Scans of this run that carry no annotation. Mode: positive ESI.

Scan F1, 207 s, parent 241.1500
223.1133 100
160.9104 50
197.1715 43
205.2083 29
224.2354 28
183.0161 25
89.0612 10
127.0818 9
85.0049 9
225.0574 7
185.0911 5
109.0426 5

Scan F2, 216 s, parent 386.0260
250.9761 100
367.3677 100
288.2408 85
174.0583 72
368.4059 60
109.0506 29
342.2763 24
250.1054 21
259.2380 15
187.1403 13
135.0188 13
369.3915 12
257.2992 12
325.3281 11
260.1888 11
241.1860 9
176.9124 9
223.0103 8
202.1533 6
245.1048 5
178.9995 5
97.0257 4

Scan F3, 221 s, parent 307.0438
174.9848 100
164.0561 27
289.2165 11
271.2124 9
247.2920 5
149.1353 5
299.3425 4
215.2206 4
263.1757 4
121.1223 3
288.3277 3
134.0884 2
248.0900 2

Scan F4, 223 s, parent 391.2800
149.0231 100
124.9373 55
374.0229 37
290.0854 17
167.0337 10
160.9020 8
256.9808 7
222.9873 6
207.0143 6
365.8159 5
160.8586 4
224.0634 4
171.0828 4
182.7931 4

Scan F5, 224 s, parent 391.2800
148.9903 100
279.1707 84
374.2657 39
113.1034 35
373.3248 26
167.0067 26
380.0491 21
359.3239 20
261.1472 9
245.0964 9
327.1883 9
375.7835 8
385.4422 7
311.3101 6
330.1970 5
320.2863 5
287.1585 5
271.2220 3
347.2948 3
333.2202 3
187.1883 3
218.9419 3

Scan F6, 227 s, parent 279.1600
205.0101 100
261.2349 28
148.9893 24
243.1372 15
219.2310 12
167.0798 10
131.9845 10
251.1828 9
247.0973 7
120.0236 6
206.0376 5
191.0982 5
220.0924 4
262.1282 4
157.8241 4
217.9372 3
235.1384 3
141.0949 3
166.2108 3
162.1787 3
221.1857 3
233.1709 3

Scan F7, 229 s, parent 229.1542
211.1526 100
115.9760 93
181.1827 44
197.1038 41
201.2166 14
153.0067 10
109.0347 8
168.0890 7
183.0801 6
72.0557 6
171.1055 4
196.0819 3
212.0459 3
154.0648 3
100.1054 2
141.1300 2
149.1335 2
170.1539 2

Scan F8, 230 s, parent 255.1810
195.1055 100
198.1539 63
212.2345 22
155.1504 15
237.1577 13
227.2039 11
196.0845 4
223.2171 3
123.0859 2

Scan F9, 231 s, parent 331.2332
185.0968 100
199.1023 21
256.1810 13
187.0870 9
299.2160 4

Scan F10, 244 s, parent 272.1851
140.0818 100
123.0322 60
255.2063 15
254.2347 12
81.0686 6
133.0565 4
115.0393 4
167.9760 3
226.1321 2
239.1010 2

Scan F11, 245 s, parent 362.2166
262.1492 100
344.3351 49
330.2679 22
298.2572 20
102.0161 18
244.2335 13
204.1175 12
345.3052 6
306.2924 6
263.1534 6
297.2388 4
222.1819 4
123.1010 3
205.1276 3
125.9511 3
84.0796 3
288.2013 3
230.2160 3
184.1864 2
318.2646 2
174.0351 2
353.3208 2

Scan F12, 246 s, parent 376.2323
344.3264 100
287.2194 56
276.2102 53
333.2873 45
102.0184 32
286.2513 24
332.3577 19
358.3710 19
319.3121 9
275.2861 8
204.1454 8
184.2084 7
258.2392 6
320.3242 6
244.2628 5
343.4203 5
301.3156 5
359.4411 5
313.2077 5
272.2622 4
274.2995 4
229.2868 4

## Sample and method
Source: Papio anubis
Instrument: LTQ Orbitrap Velos (Thermo Scientific)
Material: fetal cardiac tissue
Dataset: MetaboLights MTBLS426 - GNPS Sexual dimorphism in the fetal cardiac response to maternal nutrient restriction.
MassIVE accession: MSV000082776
